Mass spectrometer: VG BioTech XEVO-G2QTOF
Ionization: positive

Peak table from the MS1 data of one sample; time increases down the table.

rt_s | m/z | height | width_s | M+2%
659 | 205.085 | 2.9e2 | 1 | -
659 | 198.188 | 5.6e2 | 2 | -
659 | 336.326 | 5.3e2 | 1 | -
660 | 599.412 | 4.9e2 | 1 | -
660 | 198.184 | 3.7e2 | 1 | -
660 | 163.111 | 2.9e2 | 1 | -
660 | 172.132 | 2.9e2 | 1 | -
660 | 149.930 | 2.8e2 | 1 | -
660 | 518.298 | 3.4e2 | 0 | -
660 | 615.394 | 3.0e2 | 1 | -
660 | 513.420 | 3.0e2 | 1 | -
660 | 615.485 | 5.3e2 | 2 | -
660 | 333.304 | 5.1e2 | 0 | -
660 | 562.327 | 4.8e2 | 1 | -
660 | 133.081 | 3.8e2 | 1 | -
660 | 394.350 | 3.6e2 | 1 | -
660 | 435.292 | 3.4e2 | 1 | -
660 | 251.046 | 6.2e2 | 2 | -
660 | 513.412 | 3.8e2 | 1 | -
660 | 130.159 | 3.1e2 | 1 | -
660 | 635.418 | 3.2e2 | 1 | -
660 | 790.585 | 4.9e2 | 2 | -
660 | 655.274 | 4.0e2 | 1 | -
660 | 473.338 | 3.3e2 | 1 | -
660 | 336.331 | 2.7e2 | 1 | -
660 | 333.299 | 6.3e2 | 1 | -
660 | 381.241 | 4.0e2 | 2 | -
660 | 615.475 | 2.9e2 | 1 | -
660 | 279.159 | 5.7e2 | 2 | -
660 | 615.499 | 3.7e2 | 1 | -
660 | 207.159 | 3.5e2 | 3 | -
660 | 408.336 | 2.8e2 | 0 | -
660 | 235.169 | 2.7e2 | 1 | -
661 | 182.191 | 5.4e2 | 2 | -
661 | 364.311 | 6.0e2 | 1 | -
661 | 502.377 | 3.3e2 | 3 | -
661 | 451.365 | 2.8e2 | 2 | -
661 | 425.367 | 2.8e2 | 1 | -
661 | 458.350 | 2.8e2 | 1 | -
661 | 251.183 | 4.9e2 | 2 | -
661 | 465.377 | 4.4e2 | 3 | 24
661 | 280.097 | 3.5e2 | 2 | -
661 | 195.124 | 3.2e2 | 1 | -
661 | 621.263 | 2.6e2 | 1 | -
661 | 199.178 | 3.0e2 | 1 | -
661 | 181.119 | 4.2e2 | 2 | -
661 | 380.334 | 4.2e2 | 1 | -
661 | 282.281 | 3.2e2 | 1 | -
661 | 275.259 | 3.2e2 | 1 | -
661 | 150.029 | 2.6e2 | 1 | -
661 | 174.130 | 6.4e2 | 1 | -
661 | 747.556 | 4.2e2 | 2 | -
661 | 445.120 | 4.1e2 | 1 | -
661 | 626.657 | 3.3e2 | 1 | -
661 | 408.367 | 3.1e2 | 2 | -
661 | 639.287 | 3.0e2 | 3 | -
661 | 112.017 | 2.8e2 | 1 | -
661 | 179.062 | 2.9e2 | 3 | -
661 | 469.391 | 4.1e2 | 1 | -
661 | 443.339 | 3.4e2 | 1 | -
661 | 279.162 | 3.2e2 | 1 | -
661 | 235.182 | 2.7e2 | 2 | -
661 | 103.955 | 2.6e2 | 1 | -
661 | 703.520 | 2.6e2 | 2 | -
662 | 394.354 | 4.9e2 | 3 | -
662 | 465.386 | 4.6e2 | 1 | -
662 | 512.426 | 3.1e2 | 0 | -
662 | 187.127 | 6.5e2 | 3 | -
662 | 151.097 | 3.2e2 | 3 | -
662 | 380.339 | 3.0e2 | 1 | -
662 | 195.121 | 2.8e2 | 1 | -
662 | 102.128 | 3.8e2 | 1 | -
662 | 421.361 | 3.8e2 | 1 | -
662 | 399.306 | 3.5e2 | 2 | -
662 | 263.245 | 2.7e2 | 1 | -
662 | 249.205 | 6.0e2 | 3 | -
662 | 142.097 | 4.7e2 | 1 | -
662 | 205.086 | 3.1e2 | 1 | -
662 | 571.473 | 3.1e2 | 1 | -
662 | 353.322 | 3.8e2 | 1 | -
662 | 619.431 | 3.7e2 | 0 | -
662 | 723.464 | 3.5e2 | 2 | -
662 | 660.508 | 2.7e2 | 1 | -
663 | 282.278 | 2.6e2 | 1 | -
663 | 391.281 | 4.1e2 | 1 | -
663 | 381.243 | 3.5e2 | 2 | -
663 | 435.290 | 2.9e2 | 1 | -
663 | 353.326 | 3.0e2 | 1 | -
663 | 790.598 | 2.7e2 | 1 | -
663 | 199.181 | 3.7e2 | 1 | -
663 | 616.410 | 6.1e2 | 2 | -
663 | 468.397 | 3.2e2 | 1 | -
663 | 103.956 | 2.8e2 | 2 | -
664 | 151.100 | 3.2e2 | 1 | -
664 | 791.593 | 2.9e2 | 0 | -
664 | 424.365 | 3.9e2 | 1 | -
664 | 617.421 | 3.1e2 | 1 | -
664 | 510.438 | 3.1e2 | 1 | -
664 | 179.065 | 2.9e2 | 2 | -
664 | 102.091 | 2.9e2 | 1 | -
664 | 399.311 | 4.9e2 | 1 | -
664 | 271.190 | 3.5e2 | 1 | -
664 | 531.383 | 4.7e2 | 2 | -
664 | 575.420 | 4.4e2 | 1 | -
664 | 182.191 | 4.3e2 | 4 | -
664 | 371.256 | 3.0e2 | 1 | -
664 | 151.096 | 2.7e2 | 1 | -
665 | 465.376 | 5.2e2 | 1 | -
665 | 655.281 | 5.2e2 | 2 | -
665 | 747.565 | 4.8e2 | 2 | -
665 | 422.386 | 3.7e2 | 2 | -
665 | 659.506 | 6.2e2 | 1 | -
665 | 790.587 | 3.9e2 | 1 | -
665 | 653.257 | 3.6e2 | 1 | -
665 | 279.165 | 3.0e2 | 1 | -
665 | 509.412 | 2.9e2 | 2 | -
665 | 235.183 | 2.7e2 | 1 | -
665 | 547.356 | 6.4e2 | 3 | -
665 | 391.290 | 4.3e2 | 1 | -
665 | 591.408 | 3.2e2 | 1 | -
665 | 465.369 | 3.2e2 | 1 | -
665 | 488.363 | 2.7e2 | 1 | -
665 | 199.184 | 3.0e2 | 1 | -
665 | 354.283 | 5.9e2 | 1 | -
665 | 747.571 | 3.9e2 | 1 | -
665 | 575.409 | 3.6e2 | 4 | -
665 | 175.132 | 3.0e2 | 1 | -
665 | 262.183 | 2.9e2 | 1 | -
665 | 444.340 | 2.9e2 | 2 | -
665 | 710.203 | 5.1e2 | 2 | -
665 | 352.327 | 4.6e2 | 1 | -
665 | 591.375 | 4.2e2 | 1 | -
666 | 361.240 | 6.0e2 | 2 | -
666 | 509.401 | 3.3e2 | 1 | -
666 | 694.194 | 2.8e2 | 1 | -
666 | 679.439 | 6.5e2 | 3 | -
666 | 465.380 | 5.2e2 | 1 | -
666 | 422.354 | 5.1e2 | 1 | -
666 | 251.184 | 2.7e2 | 1 | -
666 | 355.280 | 4.3e2 | 2 | -
666 | 615.400 | 3.4e2 | 1 | -
666 | 207.161 | 3.1e2 | 1 | -
666 | 591.404 | 3.0e2 | 1 | -
666 | 694.180 | 2.9e2 | 1 | -
666 | 352.320 | 2.8e2 | 1 | -
666 | 659.507 | 5.7e2 | 2 | -
666 | 273.167 | 4.8e2 | 2 | -
666 | 422.381 | 4.5e2 | 1 | -
666 | 361.233 | 3.8e2 | 1 | -
666 | 659.494 | 2.7e2 | 2 | -
666 | 195.122 | 3.0e2 | 2 | -
666 | 391.289 | 2.7e2 | 1 | -
667 | 619.441 | 3.9e2 | 2 | -
667 | 338.342 | 4.1e2 | 1 | -
667 | 415.278 | 3.7e2 | 1 | -
667 | 422.352 | 2.8e2 | 1 | -
667 | 548.370 | 2.7e2 | 2 | -
667 | 355.286 | 4.2e2 | 2 | -
667 | 693.175 | 3.7e2 | 1 | -
667 | 592.391 | 3.1e2 | 1 | -
667 | 572.450 | 3.0e2 | 1 | -
668 | 592.397 | 4.6e2 | 1 | -
668 | 355.281 | 3.7e2 | 1 | -
668 | 746.556 | 3.4e2 | 1 | -
668 | 531.390 | 5.5e2 | 1 | -
668 | 182.189 | 3.8e2 | 1 | -
668 | 422.387 | 3.2e2 | 1 | -
668 | 795.254 | 4.7e2 | 1 | -
668 | 465.385 | 3.4e2 | 2 | -
668 | 394.348 | 5.3e2 | 2 | -
668 | 509.411 | 4.7e2 | 1 | -
668 | 575.416 | 5.0e2 | 1 | -
668 | 422.376 | 3.4e2 | 1 | -
668 | 452.390 | 3.4e2 | 2 | -
668 | 352.319 | 4.2e2 | 1 | -
668 | 151.096 | 3.1e2 | 3 | -
668 | 444.334 | 4.9e2 | 3 | -
668 | 488.363 | 3.6e2 | 1 | -
669 | 504.341 | 3.6e2 | 2 | -
669 | 746.547 | 3.1e2 | 1 | -
669 | 422.359 | 2.8e2 | 2 | -
669 | 355.293 | 3.3e2 | 1 | -
669 | 271.188 | 5.8e2 | 2 | -
669 | 416.286 | 3.4e2 | 1 | -
669 | 439.384 | 3.3e2 | 1 | -
669 | 328.264 | 3.2e2 | 1 | -
669 | 102.090 | 2.7e2 | 3 | -
669 | 394.354 | 5.4e2 | 1 | -
669 | 249.207 | 4.1e2 | 2 | -
669 | 466.402 | 3.7e2 | 1 | -
669 | 130.159 | 3.4e2 | 1 | -
669 | 215.126 | 3.2e2 | 1 | -
669 | 251.186 | 2.7e2 | 3 | -
669 | 659.512 | 3.6e2 | 1 | -
669 | 280.097 | 3.0e2 | 2 | -
669 | 378.325 | 2.9e2 | 2 | -
669 | 510.435 | 2.7e2 | 2 | -
669 | 355.287 | 5.6e2 | 1 | -
669 | 262.181 | 3.0e2 | 2 | -
669 | 724.471 | 2.7e2 | 2 | -
